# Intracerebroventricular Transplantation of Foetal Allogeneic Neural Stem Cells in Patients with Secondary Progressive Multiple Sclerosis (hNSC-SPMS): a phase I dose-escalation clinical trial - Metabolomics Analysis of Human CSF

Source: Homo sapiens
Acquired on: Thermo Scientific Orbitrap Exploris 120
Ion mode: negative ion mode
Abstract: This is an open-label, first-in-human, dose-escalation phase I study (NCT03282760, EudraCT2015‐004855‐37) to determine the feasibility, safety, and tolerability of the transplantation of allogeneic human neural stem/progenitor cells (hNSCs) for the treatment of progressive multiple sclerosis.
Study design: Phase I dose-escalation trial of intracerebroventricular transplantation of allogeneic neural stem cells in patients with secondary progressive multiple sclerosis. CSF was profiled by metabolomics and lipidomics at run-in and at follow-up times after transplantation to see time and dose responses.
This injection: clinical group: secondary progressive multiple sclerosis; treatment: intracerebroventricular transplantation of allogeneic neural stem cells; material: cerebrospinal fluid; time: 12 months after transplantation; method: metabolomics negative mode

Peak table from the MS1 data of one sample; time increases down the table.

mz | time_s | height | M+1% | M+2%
893.1009 | 178 | 6.6e4 | - | -
266.1514 | 178 | 6.5e4 | - | -
221.0668 | 178 | 6.3e4 | - | -
94.9808 | 178 | 1.4e5 | - | -
432.0325 | 178 | 6.6e4 | - | -
179.0562 | 178 | 7.0e4 | - | -
579.3574 | 178 | 6.8e4 | - | -
325.1844 | 179 | 7.6e5 | - | -
687.1127 | 179 | 4.5e5 | - | -
65.0145 | 179 | 4.1e5 | - | -
159.9424 | 179 | 1.4e5 | - | -
843.5946 | 179 | 8.2e4 | - | -
854.5912 | 179 | 8.1e4 | - | -
207.1058 | 179 | 7.0e4 | - | -
391.3060 | 179 | 7.7e5 | - | -
445.0847 | 179 | 5.2e5 | 26 | 20
449.2944 | 179 | 1.4e5 | - | -
955.1214 | 179 | 1.4e5 | - | -
448.0638 | 179 | 1.2e5 | - | -
301.0233 | 179 | 1.2e5 | - | -
587.1065 | 179 | 8.5e4 | - | -
778.5594 | 179 | 8.1e4 | - | -
116.9724 | 179 | 8.0e4 | - | -
794.5279 | 179 | 7.5e4 | - | -
835.1318 | 179 | 6.5e4 | - | -
425.1853 | 179 | 6.4e4 | - | -
876.5020 | 179 | 6.3e4 | - | -
425.0710 | 179 | 1.4e5 | - | -
463.0960 | 179 | 1.1e5 | - | -
707.0764 | 179 | 1.1e5 | 61 | -
167.0201 | 179 | 7.7e4 | - | -
798.1655 | 179 | 7.4e4 | - | -
821.5661 | 179 | 6.5e4 | - | -
721.1281 | 179 | 1.3e6 | 44 | 68
80.9169 | 179 | 4.8e5 | - | -
748.1465 | 179 | 3.9e5 | 73 | 43
389.0765 | 179 | 2.8e5 | 26 | -
731.1565 | 179 | 2.8e5 | - | -
507.0849 | 179 | 1.3e5 | - | -
166.0405 | 180 | 6.8e5 | - | -
209.0127 | 180 | 2.6e5 | - | -
732.1573 | 180 | 2.3e5 | 56 | -
431.0691 | 180 | 9.1e4 | - | -
728.1766 | 180 | 8.8e4 | - | -
873.1424 | 180 | 8.4e4 | - | -
449.0609 | 180 | 7.7e4 | - | -
954.1231 | 180 | 2.0e5 | - | -
415.3066 | 180 | 1.0e6 | 28 | -
267.2330 | 180 | 4.7e5 | 24 | -
391.2622 | 180 | 4.0e5 | 26 | 30
653.1433 | 180 | 2.1e5 | 60 | 34
391.0728 | 180 | 8.1e4 | - | -
372.2940 | 180 | 7.5e4 | - | -
313.1648 | 180 | 7.2e4 | - | -
291.2000 | 180 | 6.5e4 | - | -
801.1081 | 181 | 4.8e5 | 76 | -
401.2908 | 181 | 2.9e5 | 16 | -
726.1782 | 181 | 2.5e5 | - | -
818.5908 | 181 | 2.3e5 | - | -
953.1228 | 181 | 1.9e5 | - | -
792.5317 | 181 | 1.7e5 | - | -
93.0206 | 181 | 1.7e5 | - | -
773.2047 | 181 | 1.6e5 | 76 | -
377.3001 | 181 | 1.1e5 | - | -
797.1653 | 181 | 1.1e5 | - | -
809.1622 | 181 | 1.1e5 | 61 | 48
768.5315 | 181 | 1.0e5 | - | -
771.1882 | 181 | 9.3e4 | 73 | -
357.0140 | 181 | 9.3e4 | - | -
869.1640 | 181 | 9.2e4 | - | -
956.1220 | 181 | 7.8e4 | 61 | -
872.1443 | 181 | 6.9e4 | - | -
194.9058 | 181 | 6.5e4 | - | -
222.1248 | 181 | 6.6e4 | - | -
534.3545 | 181 | 6.7e4 | - | -
902.5219 | 181 | 6.6e4 | - | -
403.3066 | 181 | 6.2e5 | 27 | -
248.0800 | 181 | 3.5e5 | - | -
379.2619 | 181 | 1.7e5 | - | -
727.1790 | 181 | 1.6e5 | - | -
868.6068 | 181 | 1.0e5 | - | -
796.1481 | 181 | 9.0e4 | - | -
349.0551 | 181 | 8.3e4 | - | -
885.1113 | 181 | 8.0e4 | - | -
828.5753 | 181 | 6.8e4 | - | -
857.0930 | 182 | 4.9e5 | 70 | 87
99.9257 | 182 | 3.4e5 | - | -
579.0703 | 182 | 1.1e5 | 49 | -
645.1300 | 182 | 6.6e4 | - | -
701.1648 | 182 | 2.1e5 | - | -
241.0721 | 182 | 8.7e4 | - | -
599.1149 | 182 | 7.0e4 | - | -
509.0645 | 183 | 1.0e6 | 39 | 21
567.0881 | 183 | 8.6e5 | 40 | 25
539.0931 | 183 | 5.7e5 | 34 | 25
725.1254 | 183 | 4.0e5 | 44 | 42
304.9643 | 183 | 3.7e5 | - | -
603.0860 | 183 | 3.4e5 | 44 | 20
727.0743 | 183 | 2.7e5 | - | -
437.0250 | 183 | 2.4e5 | - | -
